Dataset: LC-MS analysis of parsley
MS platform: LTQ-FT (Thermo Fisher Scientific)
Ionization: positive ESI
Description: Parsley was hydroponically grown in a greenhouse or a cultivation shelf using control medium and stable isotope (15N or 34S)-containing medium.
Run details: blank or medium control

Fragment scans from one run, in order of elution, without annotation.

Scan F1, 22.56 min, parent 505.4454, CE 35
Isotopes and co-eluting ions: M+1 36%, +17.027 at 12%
m/z 310.6816 | 27 / 313.2795 | 100 / 464.1442 | 38 / 487.3979 | 98.

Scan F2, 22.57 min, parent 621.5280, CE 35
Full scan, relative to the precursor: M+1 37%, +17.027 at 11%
m/z 213.0956 | 18 / 313.2441 | 100 / 370.9703 | 60 / 383.6647 | 26 / 575.4384 | 18 / 606.5844 | 18.

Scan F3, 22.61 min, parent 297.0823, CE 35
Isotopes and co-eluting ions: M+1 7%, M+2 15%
m/z 215.2506 | 1 / 251.1819 | 2 / 278.2160 | 1 / 279.0796 | 9 / 279.8740 | 2 / 281.0800 | 100.

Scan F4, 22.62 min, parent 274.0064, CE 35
m/z 104.8604 | 11 / 153.9745 | 25 / 171.0650 | 12 / 171.9778 | 14 / 203.1213 | 25 / 233.0061 | 43 / 250.9174 | 13 / 255.1213 | 100 / 256.2159 | 60 / 257.1197 | 21 / 271.8892 | 14.

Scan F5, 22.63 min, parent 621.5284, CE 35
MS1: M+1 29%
m/z 197.0695 | 100 / 291.0964 | 79 / 311.3424 | 63 / 313.1716 | 47 / 383.7060 | 73 / 488.3998 | 63 / 575.0735 | 57 / 588.8653 | 46.

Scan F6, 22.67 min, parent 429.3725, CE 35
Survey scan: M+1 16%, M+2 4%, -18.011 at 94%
m/z 133.0346 | 3 / 213.2117 | 4 / 221.2808 | 7 / 225.2232 | 3 / 229.1971 | 5 / 235.2981 | 7 / 253.2959 | 4 / 271.2140 | 6 / 278.7972 | 4 / 294.3602 | 3 / 315.3862 | 5 / 341.2251 | 11 / 371.2238 | 10 / 387.8880 | 6 / 401.0875 | 7 / 401.7026 | 4 / 407.0350 | 6 / 411.3877 | 100.

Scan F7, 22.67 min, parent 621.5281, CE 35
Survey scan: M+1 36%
m/z 255.1087 | 81 / 331.1652 | 49 / 369.0232 | 45 / 585.8058 | 49 / 603.3463 | 100.

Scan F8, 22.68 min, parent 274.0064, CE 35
m/z 149.1116 | 16 / 151.0827 | 23 / 184.8793 | 14 / 199.2373 | 37 / 202.0682 | 10 / 203.0417 | 12 / 227.2307 | 16 / 228.1308 | 15 / 232.8792 | 100 / 241.2009 | 10 / 242.1264 | 17 / 246.1127 | 19 / 252.9545 | 12 / 256.2323 | 97 / 258.1520 | 12.

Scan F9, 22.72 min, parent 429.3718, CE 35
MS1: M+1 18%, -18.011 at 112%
m/z 123.0795 | 3 / 144.8927 | 5 / 175.0884 | 4 / 205.1251 | 3 / 217.1555 | 5 / 218.1450 | 4 / 235.2266 | 13 / 257.0724 | 4 / 289.3533 | 11 / 331.4116 | 4 / 340.9755 | 4 / 359.8616 | 3 / 369.6959 | 8 / 387.9497 | 4 / 401.2956 | 7 / 410.2749 | 8 / 411.4608 | 100 / 414.2507 | 3.

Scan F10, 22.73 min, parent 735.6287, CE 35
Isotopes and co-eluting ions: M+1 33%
m/z 485.1864 | 65 / 635.5765 | 100 / 677.3859 | 99 / 699.8950 | 65 / 717.2132 | 91 / 717.8319 | 79.

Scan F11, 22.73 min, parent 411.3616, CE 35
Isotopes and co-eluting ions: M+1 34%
m/z 123.0602 | 4 / 131.0610 | 2 / 151.1492 | 3 / 159.0872 | 2 / 231.2052 | 2 / 241.1414 | 4 / 255.0255 | 5 / 259.7162 | 2 / 275.2932 | 4 / 283.1676 | 7 / 297.3254 | 12 / 304.2463 | 2 / 310.9565 | 3 / 323.3776 | 3 / 368.3470 | 2 / 370.9841 | 7 / 395.3779 | 100 / 398.1350 | 3.

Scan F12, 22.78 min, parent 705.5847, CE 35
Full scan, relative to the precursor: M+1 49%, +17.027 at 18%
m/z 249.0752 | 45 / 473.5530 | 100 / 670.6613 | 96 / 687.1190 | 89.

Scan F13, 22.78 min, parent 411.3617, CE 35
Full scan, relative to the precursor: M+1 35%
m/z 146.9032 | 3 / 158.9913 | 4 / 173.2043 | 3 / 200.9276 | 5 / 205.0909 | 4 / 221.1436 | 4 / 241.2840 | 4 / 257.1710 | 3 / 259.2708 | 3 / 261.1459 | 4 / 297.1730 | 7 / 301.1165 | 3 / 355.3253 | 3 / 368.2662 | 5 / 385.4111 | 9 / 395.4029 | 100 / 396.9193 | 3 / 403.8152 | 3.

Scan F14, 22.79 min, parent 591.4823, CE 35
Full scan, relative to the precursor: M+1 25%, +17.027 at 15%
m/z 271.1500 | 60 / 341.0148 | 67 / 353.2678 | 74 / 355.6959 | 80 / 563.2121 | 100.

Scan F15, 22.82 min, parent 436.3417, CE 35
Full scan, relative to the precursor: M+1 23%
m/z 149.0234 | 2 / 391.1222 | 100 / 392.4137 | 1 / 418.1396 | 12.

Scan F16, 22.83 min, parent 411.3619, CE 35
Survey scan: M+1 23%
m/z 130.9089 | 19 / 135.0391 | 33 / 141.8858 | 29 / 145.1736 | 22 / 155.1216 | 32 / 176.8967 | 12 / 189.1648 | 44 / 213.1963 | 12 / 253.1483 | 32 / 273.2430 | 35 / 285.2641 | 28 / 305.3263 | 16 / 307.3755 | 30 / 310.3724 | 41 / 365.0525 | 32 / 370.1000 | 100 / 388.8716 | 13 / 395.9289 | 47.

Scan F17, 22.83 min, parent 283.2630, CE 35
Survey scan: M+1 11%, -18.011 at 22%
m/z 88.9302 | 14 / 94.9460 | 11 / 133.0186 | 37 / 135.0860 | 11 / 149.0958 | 7 / 163.0802 | 10 / 165.1872 | 6 / 177.0772 | 28 / 191.1448 | 5 / 194.7864 | 5 / 241.1647 | 5 / 241.8358 | 11 / 247.2356 | 24 / 255.0941 | 4 / 265.2001 | 100 / 266.1499 | 4 / 267.1075 | 40 / 267.9899 | 4.

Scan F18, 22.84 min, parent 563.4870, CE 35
m/z 283.1555 | 13 / 313.0359 | 100 / 371.0146 | 20 / 449.9271 | 20 / 535.9135 | 26 / 545.3007 | 29.

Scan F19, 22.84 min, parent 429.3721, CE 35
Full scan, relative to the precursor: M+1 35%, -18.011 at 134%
m/z 133.0355 | 3 / 176.9821 | 3 / 201.2397 | 4 / 203.0353 | 7 / 221.2209 | 4 / 235.1727 | 7 / 287.0540 | 3 / 297.1209 | 3 / 303.2990 | 8 / 305.0552 | 3 / 371.4130 | 15 / 383.4132 | 13 / 388.9976 | 4 / 393.3401 | 16 / 408.7505 | 5 / 410.8020 | 17 / 411.4795 | 100 / 413.8704 | 5.

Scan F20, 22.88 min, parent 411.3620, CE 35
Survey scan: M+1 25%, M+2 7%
m/z 141.8777 | 12 / 157.1568 | 15 / 170.9752 | 8 / 175.0954 | 24 / 183.1335 | 14 / 185.1074 | 7 / 225.1905 | 7 / 229.2171 | 8 / 253.2632 | 13 / 257.2765 | 13 / 269.1839 | 14 / 313.3448 | 10 / 327.4032 | 15 / 370.8987 | 7 / 383.6743 | 8 / 393.3465 | 100 / 394.9022 | 10 / 396.0404 | 41.

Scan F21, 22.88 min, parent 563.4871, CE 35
m/z 251.1704 | 36 / 254.2811 | 100 / 257.2998 | 36 / 299.0075 | 36 / 309.2949 | 39 / 311.0463 | 29 / 313.3292 | 63 / 317.6653 | 50 / 371.3235 | 50 / 445.4728 | 58 / 517.2073 | 33 / 520.0927 | 29 / 534.6798 | 47 / 535.7878 | 33 / 544.8120 | 45.

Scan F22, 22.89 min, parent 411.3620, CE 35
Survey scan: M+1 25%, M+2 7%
m/z 144.9620 | 100 / 159.1800 | 97 / 177.1150 | 67 / 186.9086 | 31 / 219.1842 | 46 / 227.0893 | 37 / 273.2255 | 53 / 285.1318 | 37 / 297.2443 | 40 / 301.1520 | 81 / 315.1142 | 40 / 340.0872 | 40 / 340.8399 | 34 / 367.1920 | 75 / 371.4399 | 73 / 385.3094 | 75 / 386.0603 | 68 / 392.7554 | 46.

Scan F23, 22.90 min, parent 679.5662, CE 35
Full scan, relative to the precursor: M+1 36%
m/z 255.0161 | 44 / 297.1785 | 26 / 309.3701 | 100 / 312.7995 | 26 / 353.2844 | 56 / 456.5461 | 47 / 563.2830 | 35 / 564.3672 | 47 / 632.2567 | 35.

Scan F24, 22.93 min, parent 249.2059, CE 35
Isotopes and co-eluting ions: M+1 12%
m/z 95.0632 | 2 / 100.9852 | 7 / 114.9201 | 29 / 117.0576 | 2 / 120.8388 | 2 / 137.0633 | 1 / 153.0879 | 2 / 157.1134 | 3 / 161.1728 | 2 / 172.9151 | 100 / 175.0711 | 8 / 193.1833 | 2 / 205.0054 | 15 / 206.9495 | 2 / 213.0936 | 3 / 220.9641 | 5 / 230.9326 | 15 / 234.7694 | 2.

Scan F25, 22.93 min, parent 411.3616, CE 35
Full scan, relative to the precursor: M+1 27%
m/z 130.9117 | 27 / 132.9598 | 28 / 141.1194 | 32 / 149.1047 | 34 / 157.0099 | 64 / 161.1408 | 22 / 173.1802 | 22 / 199.1312 | 38 / 239.2225 | 25 / 271.2132 | 58 / 296.2764 | 23 / 303.3080 | 25 / 327.1002 | 23 / 353.6844 | 27 / 370.0806 | 94 / 382.4445 | 37 / 395.9884 | 100 / 398.4873 | 40.

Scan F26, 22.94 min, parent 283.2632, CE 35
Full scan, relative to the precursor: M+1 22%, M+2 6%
m/z 89.0027 | 10 / 94.9468 | 6 / 132.8943 | 23 / 135.0528 | 12 / 149.1040 | 6 / 150.8840 | 8 / 163.1778 | 7 / 177.0974 | 29 / 185.0538 | 5 / 195.0484 | 5 / 213.1018 | 8 / 237.1571 | 14 / 238.9026 | 5 / 241.2997 | 9 / 241.9510 | 10 / 247.2753 | 26 / 265.1820 | 100 / 267.0861 | 52.

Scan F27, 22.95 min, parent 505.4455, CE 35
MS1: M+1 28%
m/z 254.8697 | 31 / 309.3296 | 21 / 311.7384 | 30 / 313.2880 | 100 / 445.9749 | 19 / 486.9125 | 25 / 488.2344 | 24 / 503.7618 | 16.

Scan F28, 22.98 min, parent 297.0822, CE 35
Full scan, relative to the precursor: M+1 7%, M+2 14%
m/z 225.0122 | 2 / 255.8170 | 4 / 279.3226 | 10 / 281.1574 | 100.

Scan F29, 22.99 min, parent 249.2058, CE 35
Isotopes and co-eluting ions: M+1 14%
m/z 83.1102 | 2 / 100.9660 | 7 / 109.0368 | 2 / 114.8825 | 20 / 117.0875 | 8 / 135.0765 | 2 / 149.1710 | 1 / 159.0416 | 4 / 172.9618 | 100 / 174.9889 | 5 / 184.9935 | 1 / 193.0303 | 6 / 194.9797 | 2 / 203.0832 | 1 / 208.0148 | 6 / 216.8111 | 2 / 221.1284 | 8 / 231.1049 | 28.

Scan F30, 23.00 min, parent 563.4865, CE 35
m/z 296.2240 | 32 / 310.8786 | 38 / 313.3812 | 57 / 324.7532 | 78 / 339.3098 | 41 / 488.3600 | 49 / 516.7479 | 29 / 521.8094 | 46 / 534.7653 | 32 / 543.3377 | 82 / 544.9287 | 76 / 545.6044 | 100.

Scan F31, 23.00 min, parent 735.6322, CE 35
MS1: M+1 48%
m/z 311.3772 | 100 / 369.4342 | 34 / 601.3215 | 27 / 669.6505 | 41 / 691.0103 | 44 / 700.1231 | 37 / 712.5527 | 79 / 717.3766 | 77 / 730.4564 | 33.

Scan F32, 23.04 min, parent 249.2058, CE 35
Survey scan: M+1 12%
m/z 95.0192 | 2 / 114.9473 | 34 / 116.9275 | 6 / 132.9695 | 4 / 135.0660 | 2 / 173.0052 | 100 / 175.0454 | 6 / 193.0560 | 4 / 203.1261 | 7 / 205.0777 | 2 / 207.0973 | 3 / 208.0536 | 7 / 216.9206 | 2 / 220.8949 | 7 / 222.9685 | 2 / 230.9501 | 17 / 232.9569 | 2 / 234.0063 | 3.

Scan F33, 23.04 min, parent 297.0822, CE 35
m/z 187.0390 | 1 / 239.1464 | 3 / 251.1159 | 1 / 255.8889 | 6 / 261.1427 | 1 / 268.2232 | 1 / 278.2653 | 2 / 279.2928 | 12 / 281.1827 | 100.

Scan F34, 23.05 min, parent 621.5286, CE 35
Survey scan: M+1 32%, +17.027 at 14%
m/z 313.3715 | 100 / 370.4377 | 75 / 603.7448 | 61 / 608.1904 | 81.

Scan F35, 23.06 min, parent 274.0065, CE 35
m/z 129.1523 | 17 / 157.0818 | 12 / 163.0096 | 15 / 191.1043 | 13 / 202.7933 | 12 / 214.1273 | 12 / 216.0561 | 11 / 218.1798 | 29 / 233.0924 | 37 / 236.9470 | 12 / 255.1693 | 43 / 256.1266 | 100 / 261.7380 | 17.

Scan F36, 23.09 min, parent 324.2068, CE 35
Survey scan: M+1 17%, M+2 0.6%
m/z 212.1367 | 3 / 213.1315 | 2 / 268.1347 | 100 / 269.1159 | 50 / 284.0450 | 1 / 307.2155 | 1.

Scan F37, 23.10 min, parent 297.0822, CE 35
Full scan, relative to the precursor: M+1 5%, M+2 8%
m/z 239.0995 | 2 / 269.2445 | 1 / 279.0566 | 9 / 281.1276 | 100.

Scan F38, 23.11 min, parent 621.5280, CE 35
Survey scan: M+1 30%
m/z 199.0976 | 100 / 312.9902 | 100 / 606.6918 | 99.

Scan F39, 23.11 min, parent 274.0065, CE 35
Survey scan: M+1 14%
m/z 191.1975 | 18 / 228.2811 | 28 / 230.2261 | 12 / 232.9879 | 28 / 243.8531 | 12 / 245.1939 | 21 / 255.0966 | 28 / 256.2514 | 100 / 262.2198 | 17.

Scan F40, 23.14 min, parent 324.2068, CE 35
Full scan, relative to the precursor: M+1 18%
m/z 212.1582 | 3 / 268.1671 | 100 / 278.9928 | 1 / 283.0416 | 2.

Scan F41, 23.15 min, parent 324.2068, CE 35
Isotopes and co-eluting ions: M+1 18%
m/z 212.0368 | 3 / 268.1516 | 100 / 269.2295 | 59 / 306.6924 | 1.

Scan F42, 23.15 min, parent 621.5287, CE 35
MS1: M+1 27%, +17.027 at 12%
m/z 313.2802 | 21 / 339.7883 | 38 / 371.1603 | 100 / 611.9161 | 35.

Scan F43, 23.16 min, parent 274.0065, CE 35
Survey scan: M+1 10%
m/z 120.1447 | 6 / 163.1867 | 7 / 173.0827 | 6 / 189.2008 | 6 / 190.1806 | 5 / 199.1045 | 6 / 203.8274 | 6 / 215.9703 | 9 / 227.2756 | 12 / 229.0957 | 12 / 233.1734 | 9 / 238.0576 | 6 / 255.2484 | 28 / 256.1353 | 100 / 271.9166 | 6.

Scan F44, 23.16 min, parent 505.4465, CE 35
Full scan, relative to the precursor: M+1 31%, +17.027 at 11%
m/z 255.0681 | 49 / 311.2693 | 49 / 313.2812 | 100 / 371.0146 | 46 / 407.2183 | 45 / 417.6676 | 81 / 460.2226 | 81 / 463.6611 | 47 / 496.3077 | 26.

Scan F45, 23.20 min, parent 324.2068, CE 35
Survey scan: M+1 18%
m/z 212.1867 | 3 / 213.1342 | 2 / 268.1349 | 100 / 269.1621 | 58 / 307.0777 | 2.

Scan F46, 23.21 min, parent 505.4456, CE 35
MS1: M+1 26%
m/z 197.1186 | 62 / 255.0185 | 66 / 284.1737 | 24 / 293.3670 | 48 / 313.1619 | 100 / 444.8793 | 22 / 450.0724 | 26 / 469.4641 | 38.

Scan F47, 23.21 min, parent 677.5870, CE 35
m/z 251.2019 | 75 / 309.2823 | 50 / 311.2170 | 100 / 369.4401 | 63 / 632.8844 | 45 / 635.1464 | 33.

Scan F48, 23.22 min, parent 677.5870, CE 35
m/z 309.5742 | 89 / 539.9313 | 100 / 621.3986 | 84 / 661.7100 | 41.

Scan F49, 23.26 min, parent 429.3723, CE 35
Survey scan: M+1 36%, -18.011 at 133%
m/z 143.0388 | 4 / 163.0627 | 7 / 176.9845 | 10 / 185.0286 | 8 / 199.0231 | 5 / 221.2042 | 10 / 234.9557 | 15 / 247.2649 | 6 / 253.0443 | 5 / 287.3425 | 4 / 289.3064 | 8 / 315.3613 | 14 / 367.0947 | 6 / 385.7493 | 4 / 393.4212 | 30 / 402.9193 | 7 / 409.0086 | 8 / 411.3757 | 100.

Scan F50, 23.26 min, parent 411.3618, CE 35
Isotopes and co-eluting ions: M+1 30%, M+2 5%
m/z 141.9788 | 3 / 175.1494 | 3 / 190.8260 | 3 / 201.2283 | 4 / 214.7903 | 5 / 219.1981 | 4 / 225.2185 | 2 / 255.1426 | 9 / 276.8955 | 8 / 297.2288 | 9 / 301.3489 | 6 / 327.3155 | 4 / 367.1435 | 12 / 371.7466 | 4 / 385.4739 | 10 / 395.4217 | 100 / 396.6986 | 3 / 403.8717 | 4.

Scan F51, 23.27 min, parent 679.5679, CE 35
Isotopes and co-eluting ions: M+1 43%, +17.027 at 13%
m/z 312.1982 | 68 / 335.4140 | 100 / 471.4058 | 77 / 573.1700 | 56 / 633.5527 | 51 / 650.0500 | 72.

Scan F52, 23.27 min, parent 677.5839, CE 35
m/z 368.8359 | 39 / 371.7694 | 52 / 426.3689 | 100 / 427.0297 | 95 / 578.5472 | 43.

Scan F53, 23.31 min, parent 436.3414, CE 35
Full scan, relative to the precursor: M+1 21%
m/z 133.1229 | 2 / 279.1959 | 2 / 390.4189 | 10 / 391.0909 | 100 / 394.8784 | 3 / 415.2649 | 4 / 417.8296 | 8 / 418.9712 | 12 / 419.9490 | 2 / 427.4237 | 4.

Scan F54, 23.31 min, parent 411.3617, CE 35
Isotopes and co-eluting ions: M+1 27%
m/z 157.1444 | 15 / 172.9121 | 8 / 175.0305 | 4 / 191.1706 | 7 / 197.1710 | 7 / 213.1532 | 10 / 217.1564 | 6 / 229.1154 | 7 / 238.9867 | 7 / 253.1538 | 16 / 295.1080 | 4 / 299.2100 | 6 / 310.2751 | 5 / 367.1334 | 9 / 369.7780 | 14 / 375.0752 | 5 / 393.4709 | 100 / 395.9549 | 34.

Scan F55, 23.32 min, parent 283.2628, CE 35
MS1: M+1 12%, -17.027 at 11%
m/z 84.9752 | 4 / 88.8661 | 19 / 94.9705 | 5 / 106.9993 | 4 / 110.8875 | 6 / 133.0731 | 28 / 135.0611 | 12 / 149.0450 | 8 / 165.1334 | 4 / 177.0379 | 27 / 185.1290 | 4 / 199.0922 | 3 / 213.2424 | 10 / 239.2734 | 7 / 247.2808 | 16 / 262.7716 | 6 / 265.1703 | 100 / 267.0212 | 35.

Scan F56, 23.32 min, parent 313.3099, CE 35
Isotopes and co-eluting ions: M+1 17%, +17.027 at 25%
m/z 106.9682 | 12 / 116.9965 | 41 / 140.9330 | 17 / 186.9648 | 28 / 201.1941 | 13 / 207.2276 | 20 / 214.8466 | 19 / 234.9753 | 13 / 271.8665 | 18 / 277.2181 | 15 / 285.3391 | 74 / 294.7475 | 61 / 295.3582 | 100 / 296.3149 | 16 / 297.2689 | 20 / 301.9811 | 27 / 303.6867 | 23 / 304.7300 | 17.

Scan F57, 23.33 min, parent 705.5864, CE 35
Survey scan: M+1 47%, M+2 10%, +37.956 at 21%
m/z 472.2789 | 65 / 677.6584 | 100 / 683.6812 | 83.

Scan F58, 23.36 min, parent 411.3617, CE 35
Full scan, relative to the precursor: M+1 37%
m/z 135.1104 | 17 / 143.0923 | 20 / 145.1257 | 24 / 149.1853 | 16 / 175.0420 | 16 / 185.0880 | 59 / 199.0706 | 28 / 203.0150 | 34 / 225.1414 | 26 / 229.0728 | 18 / 239.1604 | 50 / 241.0859 | 15 / 259.7320 | 16 / 275.2999 | 15 / 295.0992 | 16 / 369.9469 | 31 / 387.2341 | 29 / 396.0442 | 100.

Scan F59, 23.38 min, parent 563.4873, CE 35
m/z 241.1564 | 48 / 254.9706 | 60 / 265.0186 | 52 / 312.8906 | 81 / 324.1955 | 88 / 368.2101 | 56 / 413.6935 | 65 / 540.8802 | 72 / 545.6296 | 100.

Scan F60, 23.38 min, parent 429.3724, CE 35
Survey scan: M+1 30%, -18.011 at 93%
m/z 172.9467 | 11 / 175.1349 | 20 / 201.8156 | 11 / 235.1715 | 18 / 246.8224 | 15 / 266.9592 | 12 / 271.2285 | 33 / 275.3141 | 26 / 283.3233 | 13 / 285.3376 | 21 / 303.2558 | 17 / 313.2779 | 12 / 331.3322 | 12 / 371.3986 | 33 / 404.3042 | 11 / 410.8127 | 100 / 413.7420 | 26 / 415.0334 | 13.

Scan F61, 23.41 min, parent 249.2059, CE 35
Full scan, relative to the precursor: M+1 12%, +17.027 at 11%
m/z 101.0101 | 2 / 106.8947 | 1 / 115.0176 | 23 / 117.0048 | 17 / 126.9648 | 3 / 133.1641 | 1 / 143.0793 | 1 / 161.0811 | 3 / 173.0072 | 100 / 175.0355 | 9 / 190.7760 | 1 / 193.0118 | 2 / 205.1232 | 4 / 209.0884 | 2 / 213.0536 | 2 / 221.2041 | 5 / 231.1064 | 20 / 232.8617 | 7.

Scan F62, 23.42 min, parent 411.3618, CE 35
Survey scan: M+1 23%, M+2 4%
m/z 142.9286 | 53 / 144.9977 | 34 / 157.0309 | 82 / 163.1379 | 40 / 173.1657 | 34 / 217.2726 | 36 / 237.0913 | 34 / 247.3136 | 59 / 285.7224 | 26 / 291.2866 | 26 / 310.3521 | 100 / 325.3878 | 26 / 341.6677 | 37 / 366.0615 | 32 / 367.8899 | 39 / 370.1063 | 71 / 382.9921 | 30 / 395.9192 | 45.

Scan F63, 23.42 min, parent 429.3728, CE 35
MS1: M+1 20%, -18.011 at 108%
m/z 177.1183 | 4 / 189.1547 | 15 / 221.2432 | 9 / 229.2267 | 5 / 235.2200 | 9 / 237.1344 | 4 / 253.1804 | 5 / 261.1756 | 5 / 275.2144 | 8 / 289.2022 | 11 / 299.1328 | 4 / 355.6583 | 5 / 371.2425 | 5 / 387.9919 | 5 / 393.0709 | 6 / 393.7046 | 23 / 410.1719 | 4 / 411.4390 | 100.

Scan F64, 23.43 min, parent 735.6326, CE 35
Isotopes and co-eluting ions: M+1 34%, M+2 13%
m/z 349.3335 | 85 / 410.8069 | 100 / 577.7204 | 83 / 716.7491 | 76.

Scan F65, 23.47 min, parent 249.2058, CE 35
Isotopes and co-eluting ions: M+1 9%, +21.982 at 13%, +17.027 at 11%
m/z 92.8731 | 2 / 98.9064 | 2 / 114.9541 | 34 / 116.9470 | 24 / 132.9715 | 1 / 173.0401 | 100 / 174.9960 | 3 / 193.0497 | 4 / 205.0885 | 5 / 207.1437 | 1 / 207.8975 | 5 / 221.0265 | 6 / 226.1650 | 2 / 231.1329 | 32 / 232.8807 | 3 / 234.1560 | 4 / 236.7966 | 1 / 239.9466 | 6.

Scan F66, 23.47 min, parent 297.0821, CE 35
m/z 239.1774 | 4 / 251.0782 | 2 / 256.1134 | 2 / 269.0571 | 2 / 278.7361 | 4 / 279.3486 | 5 / 281.1487 | 100.

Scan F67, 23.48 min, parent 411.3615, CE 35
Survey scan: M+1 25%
m/z 133.0867 | 3 / 227.2213 | 5 / 245.2845 | 4 / 255.1887 | 17 / 259.1164 | 3 / 273.2584 | 5 / 279.2603 | 2 / 283.1983 | 4 / 325.3408 | 3 / 327.0754 | 3 / 329.2444 | 4 / 371.2704 | 3 / 372.1652 | 5 / 376.7554 | 4 / 385.2202 | 10 / 386.7642 | 6 / 395.4722 | 100 / 396.1668 | 4.

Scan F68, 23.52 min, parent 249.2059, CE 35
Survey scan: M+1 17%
m/z 101.0702 | 5 / 114.9152 | 27 / 116.9828 | 8 / 161.1616 | 1 / 173.0206 | 100 / 175.0087 | 10 / 191.0826 | 2 / 191.9578 | 2 / 192.8966 | 2 / 203.1477 | 8 / 205.1124 | 5 / 208.1622 | 1 / 217.1077 | 4 / 221.0751 | 3 / 222.8741 | 1 / 231.1350 | 18 / 232.2354 | 2 / 238.9212 | 1.

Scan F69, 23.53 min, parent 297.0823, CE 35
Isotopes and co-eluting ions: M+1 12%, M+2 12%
m/z 209.0797 | 2 / 213.1724 | 2 / 241.0011 | 2 / 263.7269 | 1 / 279.2327 | 16 / 281.0927 | 100.

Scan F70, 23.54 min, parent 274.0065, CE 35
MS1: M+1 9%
m/z 132.9873 | 14 / 135.0263 | 7 / 147.1573 | 13 / 161.0694 | 12 / 177.0935 | 11 / 215.0905 | 10 / 229.7867 | 8 / 232.9315 | 58 / 250.9643 | 12 / 255.3068 | 45 / 256.1123 | 100.

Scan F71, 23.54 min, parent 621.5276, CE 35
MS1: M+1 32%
m/z 233.0493 | 32 / 255.2028 | 100 / 371.1808 | 63 / 562.9391 | 41 / 593.5956 | 42.

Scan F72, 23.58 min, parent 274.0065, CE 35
m/z 171.0134 | 15 / 213.1017 | 18 / 217.2726 | 16 / 218.1730 | 19 / 227.9270 | 9 / 231.8686 | 18 / 232.9037 | 21 / 244.1129 | 11 / 246.0046 | 62 / 255.2664 | 69 / 256.1069 | 100 / 256.9735 | 7 / 258.0167 | 11 / 265.1202 | 14.

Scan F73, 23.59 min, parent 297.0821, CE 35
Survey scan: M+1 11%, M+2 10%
m/z 199.1602 | 1 / 239.0464 | 2 / 251.1854 | 1 / 255.9238 | 4 / 274.7607 | 1 / 279.1328 | 10 / 281.0529 | 100 / 286.9622 | 2 / 288.0238 | 2.

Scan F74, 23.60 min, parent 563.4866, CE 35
m/z 193.1299 | 28 / 293.1427 | 36 / 313.1942 | 100 / 324.3641 | 26 / 369.0847 | 18 / 389.0436 | 36 / 447.2863 | 47 / 545.3348 | 28.
